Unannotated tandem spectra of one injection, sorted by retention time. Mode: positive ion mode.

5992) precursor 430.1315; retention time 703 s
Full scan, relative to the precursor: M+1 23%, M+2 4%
97.0112 999
430.1309 59

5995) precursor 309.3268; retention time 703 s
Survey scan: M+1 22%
217.2211 10
309.3267 999

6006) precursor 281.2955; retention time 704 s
281.0532 13
281.1013 9
281.2953 999

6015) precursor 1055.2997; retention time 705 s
73.0475 666
91.0579 476
149.0451 320
167.0557 519
215.2580 348
221.0848 255
225.0431 549
226.0447 124
239.0952 842
240.0965 249
281.0526 134
285.0096 366
299.0621 999
300.0631 383
344.9763 188
355.0704 843
356.0716 380
359.0289 682
360.0293 312
415.0371 202
416.0386 136
429.0890 147

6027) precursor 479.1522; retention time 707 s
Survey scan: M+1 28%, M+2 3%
97.0112 999
479.1516 73

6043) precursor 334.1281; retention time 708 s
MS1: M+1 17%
294.1152 999
314.1215 763
334.1277 344

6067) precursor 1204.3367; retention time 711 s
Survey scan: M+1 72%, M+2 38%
91.0580 380
149.0449 371
167.0556 666
221.0844 267
225.0430 693
226.0440 133
239.0952 982
240.0962 258
281.0507 154
285.0096 401
299.0622 999
300.0629 390
301.0599 247
344.9767 166
355.0708 642
356.0704 270
357.0687 192
359.0292 893
360.0300 359
361.0275 246
415.0363 167
429.0884 199

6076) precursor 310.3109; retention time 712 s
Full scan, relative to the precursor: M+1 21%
310.3102 999

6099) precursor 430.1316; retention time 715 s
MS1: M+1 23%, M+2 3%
97.0112 999
430.1315 65

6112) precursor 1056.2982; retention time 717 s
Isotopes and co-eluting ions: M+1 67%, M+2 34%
73.0475 636
91.0580 429
149.0451 344
167.0557 518
221.0847 251
225.0431 436
239.0952 718
240.0965 174
241.0926 140
281.0511 167
285.0099 315
299.0621 999
300.0628 318
301.0588 224
344.9756 123
355.0700 758
356.0702 243
357.0677 286
359.0287 534
360.0297 179
361.0273 215
415.0363 162

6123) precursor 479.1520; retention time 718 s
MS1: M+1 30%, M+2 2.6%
97.0112 999
479.1508 70

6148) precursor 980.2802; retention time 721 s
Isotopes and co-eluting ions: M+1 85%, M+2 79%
73.0475 319
81.0703 44
91.0580 341
109.1016 46
149.0453 213
167.0559 370
221.0849 185
225.0430 343
239.0952 555
281.0513 127
285.0095 213
299.0620 999
341.0184 101
344.9766 125
355.0701 497
359.0290 730
415.0378 193
418.9954 74
429.0902 173

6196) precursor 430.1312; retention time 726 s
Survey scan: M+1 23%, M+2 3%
97.0112 999
430.1313 54

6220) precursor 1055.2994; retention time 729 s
73.0475 510
88.1127 593
91.0580 331
149.0450 293
167.0558 499
221.0848 271
225.0431 469
226.0439 99
239.0952 668
240.0960 184
281.0511 144
285.0100 320
299.0621 999
300.0622 306
344.9765 157
355.0706 723
356.0710 349
359.0288 578
360.0290 286
415.0365 159
416.0399 109
429.0890 119

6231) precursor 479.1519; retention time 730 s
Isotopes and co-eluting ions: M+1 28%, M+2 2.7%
97.0112 999
479.1519 84

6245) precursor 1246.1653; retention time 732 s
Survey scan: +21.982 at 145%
100.1126 230
364.3577 204
381.3843 882
645.6302 999

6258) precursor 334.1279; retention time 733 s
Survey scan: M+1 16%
294.1152 999
314.1214 758
334.1277 367

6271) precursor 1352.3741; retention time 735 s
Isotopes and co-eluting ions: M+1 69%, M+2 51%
149.0450 309
167.0557 594
221.0839 303
225.0430 697
239.0952 918
240.0962 199
241.0935 105
281.0526 122
285.0101 293
299.0619 999
300.0630 282
301.0594 164
344.9778 134
355.0699 610
356.0707 253
357.0692 125
359.0290 674
360.0297 234
361.0281 126
415.0382 115
418.9944 115
429.0888 169

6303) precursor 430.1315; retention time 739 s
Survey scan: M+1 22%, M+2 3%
97.0112 999
430.1317 66

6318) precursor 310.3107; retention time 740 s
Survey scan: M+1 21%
310.3100 999

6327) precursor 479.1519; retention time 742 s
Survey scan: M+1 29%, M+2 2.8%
97.0112 999
479.1524 73

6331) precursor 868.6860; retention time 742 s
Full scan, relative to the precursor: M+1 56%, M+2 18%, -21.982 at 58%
60.9300 9
69.0707 7
71.0863 7
95.0861 7
109.1020 7
184.0736 163
516.3524 20
688.6208 9
702.9393 9
706.6342 14
868.6855 999

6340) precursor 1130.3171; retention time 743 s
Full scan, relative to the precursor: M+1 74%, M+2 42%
91.0580 450
149.0451 397
167.0557 575
221.0844 313
225.0434 612
226.0437 131
239.0953 937
240.0961 220
241.0931 150
281.0521 179
285.0097 349
299.0620 999
300.0631 310
301.0590 185
355.0707 724
356.0703 320
357.0688 238
359.0286 771
360.0291 305
361.0269 273
415.0358 133
429.0893 176

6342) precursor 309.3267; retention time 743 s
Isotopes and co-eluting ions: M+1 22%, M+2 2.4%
286.0093 6
309.3267 999

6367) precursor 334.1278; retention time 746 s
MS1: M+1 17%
294.1151 999
314.1213 742
334.1276 340

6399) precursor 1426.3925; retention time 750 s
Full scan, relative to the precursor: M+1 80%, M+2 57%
149.0451 240
167.0559 527
221.0844 251
225.0434 672
226.0429 124
239.0954 876
240.0965 185
281.0526 105
285.0096 294
299.0619 999
300.0623 230
301.0602 105
344.9772 116
355.0703 504
356.0695 147
357.0687 98
359.0289 620
360.0301 201
361.0281 138
415.0350 128
418.9944 76
429.0907 117

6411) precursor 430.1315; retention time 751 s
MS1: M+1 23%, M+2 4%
97.0112 999
430.1317 61

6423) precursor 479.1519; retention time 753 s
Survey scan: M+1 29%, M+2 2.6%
97.0112 999
479.1522 67

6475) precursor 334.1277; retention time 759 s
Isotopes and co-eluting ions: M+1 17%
294.1152 999
314.1214 736
334.1278 350

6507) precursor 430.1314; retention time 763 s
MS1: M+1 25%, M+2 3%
97.0112 999
430.1319 58

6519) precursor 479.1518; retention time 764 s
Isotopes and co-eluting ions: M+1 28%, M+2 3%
97.0112 999
479.1512 72

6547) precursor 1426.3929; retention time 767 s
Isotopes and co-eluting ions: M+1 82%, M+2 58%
149.0451 288
167.0556 576
221.0848 303
225.0432 704
226.0428 133
239.0952 999
240.0961 171
281.0511 138
285.0094 320
299.0621 959
300.0628 240
301.0600 159
301.6841 107
344.9766 143
355.0699 570
356.0700 172
359.0290 666
360.0302 183
361.0287 139
415.0376 151
418.9963 105
429.0869 131

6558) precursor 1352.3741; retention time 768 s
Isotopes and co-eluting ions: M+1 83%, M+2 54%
149.0452 278
167.0557 534
221.0853 252
225.0431 626
226.0439 112
239.0953 959
240.0968 205
241.0929 86
281.0519 126
285.0098 264
299.0620 999
300.0630 247
301.0603 163
344.9755 149
355.0701 598
356.0705 217
357.0677 131
359.0287 684
360.0297 219
361.0261 130
415.0347 155
429.0912 147

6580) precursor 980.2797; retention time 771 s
73.0475 410
91.0580 299
95.0859 44
149.0452 273
167.0558 374
221.0846 191
225.0433 357
227.0228 56
239.0951 558
281.0514 135
285.0100 240
295.1005 42
299.0620 999
341.0194 98
344.9771 157
355.0704 460
359.0290 730
400.9850 40
415.0372 189
418.9963 79
429.0890 174

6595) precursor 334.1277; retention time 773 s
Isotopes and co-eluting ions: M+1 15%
294.1151 999
314.1213 738
334.1277 338

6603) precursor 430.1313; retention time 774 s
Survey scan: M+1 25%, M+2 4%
97.0112 999
430.1311 66

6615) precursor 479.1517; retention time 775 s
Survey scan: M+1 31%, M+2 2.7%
97.0112 999
479.1512 78

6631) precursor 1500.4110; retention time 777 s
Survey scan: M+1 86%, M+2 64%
149.0454 269
167.0556 566
221.0846 307
225.0431 711
226.0437 124
239.0953 979
240.0952 184
281.0519 144
285.0108 325
299.0623 999
300.0625 267
301.0592 130
301.6838 146
344.9768 121
355.0705 583
356.0706 174
359.0290 706
360.0285 193
361.0266 144
415.0371 147
429.0895 137
709.5197 113

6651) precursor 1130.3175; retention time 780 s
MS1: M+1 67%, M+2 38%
91.0580 472
149.0451 314
167.0555 608
221.0844 257
225.0430 545
239.0954 899
240.0959 215
281.0510 116
285.0096 338
299.0621 999
300.0622 279
301.0605 205
344.9759 128
355.0703 736
356.0702 242
357.0689 238
359.0289 771
360.0294 295
361.0275 249
415.0370 157
429.0887 192
431.0883 114

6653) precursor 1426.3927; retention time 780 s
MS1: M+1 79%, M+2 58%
149.0453 294
167.0558 553
218.7846 107
221.0848 276
225.0432 684
226.0447 132
239.0954 919
240.0959 170
241.0927 107
285.0104 263
299.0621 999
300.0629 241
301.0596 135
344.9787 147
355.0703 558
356.0711 183
357.0683 131
359.0289 679
360.0285 250
361.0240 145
415.0375 131
429.0894 144

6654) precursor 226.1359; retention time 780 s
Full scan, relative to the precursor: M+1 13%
151.0887 7
208.1251 10
226.1358 999

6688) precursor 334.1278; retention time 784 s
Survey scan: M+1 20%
294.1152 999
314.1214 705
334.1279 321

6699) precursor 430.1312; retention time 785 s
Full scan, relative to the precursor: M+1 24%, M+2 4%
97.0112 999
430.1317 61

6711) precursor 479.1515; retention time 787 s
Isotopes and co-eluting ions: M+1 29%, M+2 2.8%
97.0112 999
479.1517 81

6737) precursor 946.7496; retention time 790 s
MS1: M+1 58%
74.0607 999

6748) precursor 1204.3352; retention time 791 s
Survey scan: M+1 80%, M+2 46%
91.0579 307
149.0450 281
167.0558 628
221.0848 265
225.0435 656
226.0435 131
239.0952 816
240.0948 196
241.0938 104
285.0095 245
299.0618 999
300.0622 322
301.0598 220
344.9749 135
355.0700 497
356.0699 215
357.0683 153
359.0286 734
360.0302 223
361.0271 205
415.0376 165
429.0914 157

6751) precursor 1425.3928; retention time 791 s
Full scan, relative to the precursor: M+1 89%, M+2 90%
149.0453 311
167.0556 485
221.0851 294
225.0430 542
226.0439 98
227.0231 85
239.0951 999
240.0950 176
281.0513 163
285.0101 338
299.0623 933
300.0619 246
301.6847 99
341.0196 82
344.9784 133
355.0704 540
356.0715 143
359.0289 695
360.0282 168
415.0348 138
429.0886 141
708.3761 75

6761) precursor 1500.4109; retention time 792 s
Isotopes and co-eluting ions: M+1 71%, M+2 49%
149.0451 287
167.0557 599
221.0846 327
225.0432 777
226.0439 150
239.0951 999
240.0957 186
281.0524 133
285.0093 318
299.0620 982
300.0624 260
301.0612 145
344.9787 157
355.0703 524
356.0710 161
357.0681 147
359.0285 626
360.0288 223
361.0273 142
415.0385 134
418.9969 126
429.0898 153

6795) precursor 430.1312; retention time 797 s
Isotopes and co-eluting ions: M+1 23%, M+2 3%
97.0112 999
430.1312 57

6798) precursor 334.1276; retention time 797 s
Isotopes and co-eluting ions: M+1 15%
294.1152 999
314.1214 701
334.1277 330

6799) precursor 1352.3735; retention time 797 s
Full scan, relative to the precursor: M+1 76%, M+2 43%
149.0453 239
167.0556 563
221.0849 272
225.0431 613
226.0441 98
239.0955 921
240.0963 226
281.0518 109
285.0090 307
286.0102 92
299.0620 999
300.0640 235
301.0598 170
344.9756 129
355.0698 620
356.0718 244
357.0656 145
359.0290 674
360.0289 194
361.0268 154
415.0378 121
429.0876 145

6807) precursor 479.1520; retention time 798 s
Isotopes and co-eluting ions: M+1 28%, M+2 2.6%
97.0112 999
479.1513 83

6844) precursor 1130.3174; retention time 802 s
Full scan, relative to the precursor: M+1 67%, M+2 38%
91.0579 456
149.0453 348
167.0556 615
221.0849 333
225.0432 616
226.0441 125
239.0953 956
240.0956 215
281.0511 143
285.0098 345
299.0622 999
300.0631 319
301.0598 271
344.9765 138
355.0701 710
356.0714 298
357.0680 280
359.0291 828
360.0297 326
361.0278 299
415.0340 180
429.0881 191

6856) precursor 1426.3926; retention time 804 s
149.0450 314
167.0560 612
221.0846 321
225.0431 687
226.0415 138
239.0952 999
240.0964 207
241.0927 137
281.0511 140
285.0096 322
299.0619 993
300.0625 242
301.0597 139
344.9770 159
355.0710 648
356.0693 205
357.0665 135
359.0290 730
360.0300 252
361.0269 126
415.0392 170
429.0894 163

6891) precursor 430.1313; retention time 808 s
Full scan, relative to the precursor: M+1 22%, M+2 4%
97.0112 999
430.1315 63

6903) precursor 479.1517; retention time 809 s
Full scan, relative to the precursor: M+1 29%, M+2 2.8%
97.0112 999
479.1518 71

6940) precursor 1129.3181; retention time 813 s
91.0580 428
149.0449 336
167.0557 529
221.0848 342
225.0430 633
226.0439 113
239.0952 933
240.0958 245
281.0518 182
285.0100 413
286.0098 145
299.0622 999
300.0626 355
344.9766 163
355.0702 791
356.0709 357
359.0288 840
360.0289 342
415.0395 159
418.9960 145
429.0891 281
430.0893 169

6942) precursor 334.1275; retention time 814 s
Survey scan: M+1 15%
294.1152 999
314.1214 763
334.1278 346

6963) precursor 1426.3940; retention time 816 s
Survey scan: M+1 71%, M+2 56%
149.0457 325
167.0560 568
221.0854 339
225.0435 666
226.0448 111
239.0954 912
240.0968 212
281.0527 131
285.0105 332
299.0624 999
300.0624 279
301.0612 126
344.9765 137
355.0708 523
356.0714 219
357.0707 130
359.0291 704
360.0300 247
361.0287 112
415.0371 158
418.9988 93
429.0903 121

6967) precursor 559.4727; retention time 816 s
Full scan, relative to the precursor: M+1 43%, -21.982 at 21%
55.0551 154
57.0706 454
67.0550 500
69.0706 445
71.0863 373
79.0549 280
81.0706 691
83.0862 324
85.1018 247
93.0705 440
95.0861 938
97.1016 236
107.0861 305
109.1017 484
111.1172 200
119.0860 144
121.1016 392
123.1171 255
135.1172 261
215.2000 181
261.2216 181
559.4666 999

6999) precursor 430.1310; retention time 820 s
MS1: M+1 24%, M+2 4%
97.0112 999
430.1320 58

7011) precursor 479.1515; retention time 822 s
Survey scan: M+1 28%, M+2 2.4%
97.0112 999
479.1523 73

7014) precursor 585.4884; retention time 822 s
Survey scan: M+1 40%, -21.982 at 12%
55.0550 251
57.0707 206
67.0550 599
69.0706 561
79.0549 387
81.0705 866
83.0862 408
91.0547 173
93.0704 602
95.0860 999
97.1017 348
107.0860 349
109.1016 444
119.0859 138
121.1015 684
123.1171 186
133.1011 164
135.1170 495
149.1327 197
251.2378 161
261.2204 167
585.4853 874

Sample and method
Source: Danio rerio
Acquired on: Thermo Q Exactive HF-X Orbitrap
Sample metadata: material: muscle; time: 4 weeks; method: reversed phase C18, positive/negative switching, lipidomics; genotype: tango2 mutant; chromatography: Reversed phase; ACQUITY UPLC BEH C18 (100 x 2.1mm,1.7um)
Data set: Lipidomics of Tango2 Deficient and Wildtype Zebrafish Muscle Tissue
